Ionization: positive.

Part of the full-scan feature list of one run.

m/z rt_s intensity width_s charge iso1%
130.965 137 4.8e1 10 - -
181.060 139 1.1e1 3 - -
189.124 140 2.8e1 3 - -
166.081 143 9.5e0 5 - -
271.075 144 1.0e1 6 - -
217.154 144 3.3e1 2 - -
321.093 146 1.1e1 3 - -
186.956 147 2.5e1 7 - -
115.968 147 1.3e1 3 - -
143.068 147 1.1e1 4 - -
169.048 147 1.9e1 4 - -
111.020 147 1.9e1 10 - -
187.064 147 1.1e1 4 - -
111.022 150 2.2e1 5 - -
114.971 151 1.7e1 10 - -
247.965 151 3.2e1 4 - -
245.988 151 1.2e1 4 - -
143.961 151 1.1e1 5 - -
180.089 153 1.1e1 5 - -
131.051 153 5.0e1 3 - -
107.048 153 1.7e1 4 - -
168.090 153 1.4e1 3 - -
149.059 154 3.9e1 3 - -
137.061 156 3.2e1 3 - -
159.967 156 1.4e1 6 - -
362.185 157 9.8e0 3 - -
154.996 157 1.0e1 5 - -
114.969 158 1.9e1 3 - -
115.965 158 1.2e1 5 - -
369.998 159 3.5e1 3 1 27
261.043 160 2.5e1 3 - -
382.172 160 2.2e1 3 - -
111.023 161 2.1e1 8 - -
169.983 163 9.1e0 6 - -
308.092 163 2.0e1 4 - -
115.967 163 1.0e1 5 - -
279.136 165 2.0e1 3 - -
290.167 165 1.1e1 5 - -
156.968 165 9.1e0 10 - -
141.960 166 4.2e1 8 - -
158.079 166 1.2e1 6 - -
114.976 166 1.1e1 5 - -
186.955 167 2.8e1 9 - -
111.021 167 2.8e1 10 - -
128.952 169 4.9e1 56 - -
145.928 169 1.2e1 5 - -
159.030 171 1.6e1 3 - -
233.150 171 3.6e1 4 - -
186.961 172 2.0e1 5 - -
112.960 174 1.1e1 7 - -
115.965 176 1.2e1 10 - -
130.967 177 5.5e1 43 - -
350.065 177 1.9e1 3 - -
117.937 177 9.1e0 3 - -
139.021 177 1.0e1 5 - -
186.956 178 3.1e1 5 - -
139.026 178 1.0e1 12 - -
114.970 179 1.5e1 5 - -
261.127 179 1.8e1 3 - -
145.930 179 1.2e1 5 - -
110.018 181 9.4e0 5 - -
112.954 182 9.7e0 5 - -
111.982 182 1.2e1 5 - -
141.960 184 4.3e1 43 - -
111.020 185 2.8e1 18 - -
128.949 185 3.8e1 7 1 16
231.169 186 4.5e1 3 - -
229.155 186 3.6e1 7 - -
253.118 186 1.8e1 3 - -
115.963 187 1.2e1 4 - -
159.965 187 9.6e0 8 - -
157.084 188 1.6e1 3 - -
114.973 189 2.2e1 2 - -
450.195 189 1.4e1 4 - -
158.003 189 1.0e1 9 - -
112.959 189 1.2e1 8 - -
145.928 190 1.4e1 5 - -
139.020 192 9.1e0 5 - -
141.962 192 3.1e1 5 - -
207.063 193 2.0e1 3 - -
483.047 194 2.7e1 3 - -
788.183 194 1.1e1 2 - -
267.132 195 1.7e1 3 - -
111.986 195 1.1e1 6 - -
139.028 195 1.3e1 6 - -
159.957 195 1.1e1 3 - -
171.997 195 9.1e0 6 - -
111.017 196 3.7e1 5 - -
110.016 198 9.1e0 6 - -
102.091 199 1.0e1 4 - -
115.960 200 1.7e1 4 - -
261.144 200 4.4e1 2 - -
145.932 200 1.8e1 4 - -
305.156 200 1.5e1 5 - -
625.130 200 1.1e1 3 - -
265.154 201 3.7e1 3 - -
114.973 201 1.8e1 3 - -
573.251 201 2.7e1 2 - -
730.163 202 4.3e1 3 - -
112.960 202 1.1e1 5 - -
